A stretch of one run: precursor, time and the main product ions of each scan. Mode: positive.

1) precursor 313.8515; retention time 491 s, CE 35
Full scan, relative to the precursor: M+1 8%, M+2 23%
64.7784 51
81.6612 55
121.3778 54
147.3366 67
147.3470 78
147.3566 100
147.3667 75
147.3760 59
173.4624 64
197.5629 63
200.5187 59
223.7054 54
227.0873 51
268.6869 53

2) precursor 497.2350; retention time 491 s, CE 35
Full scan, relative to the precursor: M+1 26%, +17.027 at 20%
74.0542 6
95.9335 5
166.9530 5
170.7968 7
191.1385 7
214.8053 6
284.0345 7
338.1788 6
475.1461 7
489.3317 7
497.2350 100

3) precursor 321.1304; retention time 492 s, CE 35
73.9371 22
144.8378 23
154.1603 22
257.2733 24
321.1305 100

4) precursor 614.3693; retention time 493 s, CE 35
87.5657 40
96.3852 40
145.2277 45
147.3331 42
147.3421 70
147.3507 72
147.3600 76
147.3696 51
147.3867 44
173.4579 100
178.2544 37
191.3489 36
279.0900 40
592.1989 42

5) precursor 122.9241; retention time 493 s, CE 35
55.1932 76
58.3670 70
66.6085 86
71.6565 100
73.6395 97
77.9046 68
80.3182 80
82.9980 70
88.2224 68
117.5560 77

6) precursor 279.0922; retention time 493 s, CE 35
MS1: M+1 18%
73.0806 36
84.0921 31
87.1110 34
202.9195 35
219.0557 74
220.0593 100

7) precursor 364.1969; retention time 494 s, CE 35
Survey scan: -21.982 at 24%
72.0775 9
100.0752 14
104.0582 8
112.0752 16
120.0802 29
137.8713 8
142.0973 9
151.0956 12
158.0805 18
166.0857 23
217.1288 24
268.1202 8
305.1495 15
364.1971 100

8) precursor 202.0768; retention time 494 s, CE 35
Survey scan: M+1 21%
65.9582 3
86.0959 5
102.0908 3
145.1697 3
197.0930 3
202.0768 100

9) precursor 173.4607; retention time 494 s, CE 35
66.1378 39
69.3019 49
85.1324 41
109.0700 44
151.3130 39
173.4578 100

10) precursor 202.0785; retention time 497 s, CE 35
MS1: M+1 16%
60.7162 3
67.8236 3
102.1939 3
125.8981 3
144.1013 9
147.3400 4
147.3493 3
147.3582 7
147.3672 5
147.3770 5
150.2796 4
173.4578 6
173.4647 4
202.0770 100

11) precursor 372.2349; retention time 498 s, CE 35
70.0647 23
70.9111 6
75.0007 8
86.0959 19
89.0594 12
112.0865 12
115.0858 11
171.9909 7
177.8566 7
184.8265 7
207.0720 6
218.2526 7
312.3391 8
372.2351 100

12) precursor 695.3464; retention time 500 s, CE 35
169.0962 55
170.9065 43
183.0758 38
226.1170 46
254.1125 88
311.1345 73
325.1491 59
364.4125 36
382.1702 100
453.2084 87
510.2285 50
523.2952 38
555.3755 36
657.4973 41

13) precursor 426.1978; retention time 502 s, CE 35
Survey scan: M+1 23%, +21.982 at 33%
70.0647 100
70.0668 24
104.9007 13
228.1331 41
267.3228 17
290.0990 15
324.9467 17
346.3979 16

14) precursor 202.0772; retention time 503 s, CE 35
84.0803 3
144.1013 100
202.0770 8

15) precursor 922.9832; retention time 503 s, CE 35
99.8619 46
101.8895 49
135.0231 62
168.9215 65
180.0437 61
291.9860 100
354.8527 91
462.5470 89
467.0430 85
511.9144 95
765.5208 88
828.2172 89

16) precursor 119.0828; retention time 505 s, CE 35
58.0649 71
59.0682 100
59.0726 44
60.0760 66

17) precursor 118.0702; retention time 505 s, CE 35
58.0648 100
59.0726 65

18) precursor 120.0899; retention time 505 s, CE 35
58.0648 77
59.0682 14
59.0726 53
60.0715 5
60.0760 8
61.0793 4
120.0901 100

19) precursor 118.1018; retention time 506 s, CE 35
58.0648 100
59.0726 57

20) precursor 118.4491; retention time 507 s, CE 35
58.0649 100
59.0727 73

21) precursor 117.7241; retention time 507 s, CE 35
58.0648 100
59.0726 63

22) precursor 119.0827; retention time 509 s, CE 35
58.0648 78
59.0682 100
59.0726 32
60.0760 50
96.8855 5
112.9657 5

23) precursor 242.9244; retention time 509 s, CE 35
57.0222 84
74.0297 85
95.0325 100
138.1637 90
227.0539 91

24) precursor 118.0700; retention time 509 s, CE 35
58.0648 100
59.0726 68

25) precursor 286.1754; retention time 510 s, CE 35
59.2289 35
62.0354 34
64.3962 45
70.0648 100
74.3701 34
81.8576 37
112.6819 37
114.2311 34
118.6274 36
171.6926 36
173.4559 44
173.4633 69
202.5009 39

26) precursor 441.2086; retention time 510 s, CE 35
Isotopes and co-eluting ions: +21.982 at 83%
70.0648 100
71.0597 27
85.9616 29
155.0811 29
165.9578 33
166.8243 32
183.0765 35
296.1244 57
367.1609 41
402.7013 37

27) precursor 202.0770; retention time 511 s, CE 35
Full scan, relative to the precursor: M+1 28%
135.9996 4
144.1013 38
153.0074 4
202.0769 100

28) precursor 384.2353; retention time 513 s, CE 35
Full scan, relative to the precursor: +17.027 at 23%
70.0648 19
98.0596 20
114.1022 9
117.0904 23
141.0654 10
154.0970 12
169.0965 11
175.1322 13
197.0916 12
256.1652 12
271.8884 10
362.7382 10
384.2355 100

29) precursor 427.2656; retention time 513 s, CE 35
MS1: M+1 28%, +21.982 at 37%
70.0647 100
72.0805 65
115.0862 88
128.9668 36
131.0829 37
151.8553 37
176.1884 38

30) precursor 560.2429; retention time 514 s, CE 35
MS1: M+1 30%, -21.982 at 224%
102.0331 3
230.8181 3
242.1096 3
361.1472 9
362.1761 3
418.1699 9
560.2413 100

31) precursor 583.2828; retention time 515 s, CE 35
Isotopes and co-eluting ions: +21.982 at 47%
226.1172 12
268.1281 15
282.2789 13
296.1233 95
339.1662 12
359.1948 9
367.1609 87
401.3394 9
424.1819 100
495.2188 85
546.9445 9

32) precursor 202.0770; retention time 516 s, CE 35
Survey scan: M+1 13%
84.0804 15
96.9344 3
129.1017 22
144.1013 10
202.0770 100

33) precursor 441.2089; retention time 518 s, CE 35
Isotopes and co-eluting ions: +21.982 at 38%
70.0648 100
161.1646 12
172.1066 11
188.1024 13
213.0481 10
245.2161 11
254.1133 15
268.1276 13
285.1542 15
306.2164 11
353.1442 13
395.9553 11

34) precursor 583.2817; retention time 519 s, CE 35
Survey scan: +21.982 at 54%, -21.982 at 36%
89.0590 31
212.1860 28
213.1294 30
296.1231 100
367.1603 61
424.1819 80
458.9210 35
462.4495 30
495.2181 65
583.2883 30

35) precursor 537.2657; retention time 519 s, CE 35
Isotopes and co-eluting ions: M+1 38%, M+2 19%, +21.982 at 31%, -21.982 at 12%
129.1017 44
142.0491 41
202.0725 35
242.1490 100
282.2779 57
296.1237 92
328.0908 43
334.7604 44
339.2013 99
406.9209 39
466.1917 51
519.2557 88
529.9498 38
537.2644 55

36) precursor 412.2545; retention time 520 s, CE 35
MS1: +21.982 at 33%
70.0646 36
71.0748 33
87.0437 52
97.0438 28
100.8675 28
116.1371 33
123.0959 34
157.9843 33
242.1364 32
242.1492 100
270.7443 34
347.6974 31

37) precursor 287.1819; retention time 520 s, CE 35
72.0806 17
85.0789 16
114.1021 45
152.1327 17
181.9736 16
251.7206 20
252.1452 20
287.1816 100

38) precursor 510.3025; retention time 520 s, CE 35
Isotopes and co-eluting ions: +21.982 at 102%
70.0648 52
114.1522 26
127.0861 26
155.0809 38
169.0966 28
289.0783 20
493.4185 23
510.3032 100

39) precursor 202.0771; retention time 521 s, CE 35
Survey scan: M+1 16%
77.9791 3
86.1231 4
91.0631 4
102.0906 4
120.0033 3
144.1015 6
202.0769 100

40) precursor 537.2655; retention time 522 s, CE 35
89.0593 65
164.1531 55
247.9532 49
249.8209 54
282.2787 100
349.0483 47
442.6569 48
494.8427 62

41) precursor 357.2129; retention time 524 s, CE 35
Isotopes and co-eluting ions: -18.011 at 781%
70.0647 100
72.0804 86
114.1020 93
129.1016 85
194.2473 65
215.1720 64

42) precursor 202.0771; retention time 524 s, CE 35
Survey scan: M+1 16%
56.6588 3
60.4301 3
70.7658 3
71.3211 4
71.3283 3
71.8587 3
72.4757 3
89.2133 3
93.7275 3
118.8134 3
173.4614 21
202.0769 100

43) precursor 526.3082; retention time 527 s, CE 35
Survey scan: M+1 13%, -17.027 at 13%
89.0594 5
98.0595 5
126.0543 8
133.0850 7
150.1852 5
197.1276 12
272.9455 5
282.1447 5
311.2686 5
327.1999 8
359.2469 6
526.3075 100

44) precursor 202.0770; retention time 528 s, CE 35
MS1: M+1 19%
75.0728 3
144.1007 4
158.0636 3
202.0770 100

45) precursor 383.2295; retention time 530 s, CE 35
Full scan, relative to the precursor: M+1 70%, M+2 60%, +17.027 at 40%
62.9263 84
70.0648 95
106.0581 81
133.8757 100
191.1785 83
204.2426 87

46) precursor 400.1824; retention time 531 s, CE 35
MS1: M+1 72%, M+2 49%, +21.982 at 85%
70.0648 100
71.0681 39
86.0409 39
97.0594 37

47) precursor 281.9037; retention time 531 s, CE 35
56.0735 21
84.8973 22
90.9762 100
94.1146 22
207.1116 20

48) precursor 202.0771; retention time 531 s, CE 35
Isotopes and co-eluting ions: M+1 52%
58.0128 4
79.9106 3
94.0833 4
102.0911 5
163.1547 3
202.0770 100

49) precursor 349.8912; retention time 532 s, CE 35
90.9762 100
100.9128 10
120.0803 18
131.0184 12
153.8410 12
217.1654 12
281.9030 14
322.1939 12

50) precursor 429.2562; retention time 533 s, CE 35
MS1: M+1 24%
70.0647 10
72.0805 11
83.0363 6
84.0455 7
114.9517 6
153.0875 9
429.2559 100

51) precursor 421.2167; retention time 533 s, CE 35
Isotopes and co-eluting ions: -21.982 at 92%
74.0834 4
80.9474 7
121.8541 5
265.1264 9
303.2806 5
322.1474 7
330.0078 5
334.1425 4
421.2167 100

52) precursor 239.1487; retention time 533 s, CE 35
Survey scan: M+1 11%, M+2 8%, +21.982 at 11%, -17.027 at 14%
82.9762 78
135.1477 81
141.9643 100
188.0054 81

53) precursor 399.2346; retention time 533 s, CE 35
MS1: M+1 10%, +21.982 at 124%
64.0942 27
70.0648 89
72.0806 46
107.8759 35
129.1017 100
200.1390 35
229.1537 44
322.2114 31
325.9049 33
370.2406 37
370.3083 31

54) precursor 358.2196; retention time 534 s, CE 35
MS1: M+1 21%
70.0648 19
72.0805 15
115.0860 15
143.1215 6
163.9320 7
211.1180 10
281.9702 7
358.2191 100

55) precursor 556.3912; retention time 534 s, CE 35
80.9474 8
90.9763 8
145.1333 5
155.0804 5
158.9635 10
197.1027 11
210.2670 4
216.9220 14
226.9504 10
247.2700 4
315.3129 4
525.9658 4
539.3621 12
556.3914 100

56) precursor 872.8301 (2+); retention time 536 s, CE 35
158.9634 27
173.4577 20
226.9507 100
294.9378 5
362.9256 31
430.9130 37
498.8999 13
566.8870 13
634.8742 14
702.8613 14
770.8487 14
838.8351 11
906.8209 8
974.8071 3

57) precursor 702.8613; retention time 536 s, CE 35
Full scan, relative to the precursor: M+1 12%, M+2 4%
90.9762 40
158.9634 38
226.9505 100
294.9377 10
362.9252 43
430.9123 21

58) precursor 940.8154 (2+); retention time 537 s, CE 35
158.9634 32
173.4550 10
226.9505 100
294.9377 7
362.9250 39
430.9121 47
498.8987 16
566.8848 19
634.8719 14
702.8589 16
770.8455 16
838.8309 16
906.8169 12
974.8032 6

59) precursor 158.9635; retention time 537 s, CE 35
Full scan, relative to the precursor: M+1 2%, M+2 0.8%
90.9762 100

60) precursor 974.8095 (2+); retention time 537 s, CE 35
158.9634 20
173.4559 4
226.9506 100
294.9377 6
362.9254 39
430.9125 52
498.8995 23
566.8858 27
634.8731 15
702.8600 11
770.8467 7
838.8322 5
906.8180 4
974.8091 4

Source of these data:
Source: Homo sapiens
Instrument: Obitrap ID-X Tribrid
Sample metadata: clinical group: deceased body donor; decomposition stage: Skeletonised; method: HILIC, positive ESI, metabolomics; material: tibial bone; time: 834 days post-mortem
Title: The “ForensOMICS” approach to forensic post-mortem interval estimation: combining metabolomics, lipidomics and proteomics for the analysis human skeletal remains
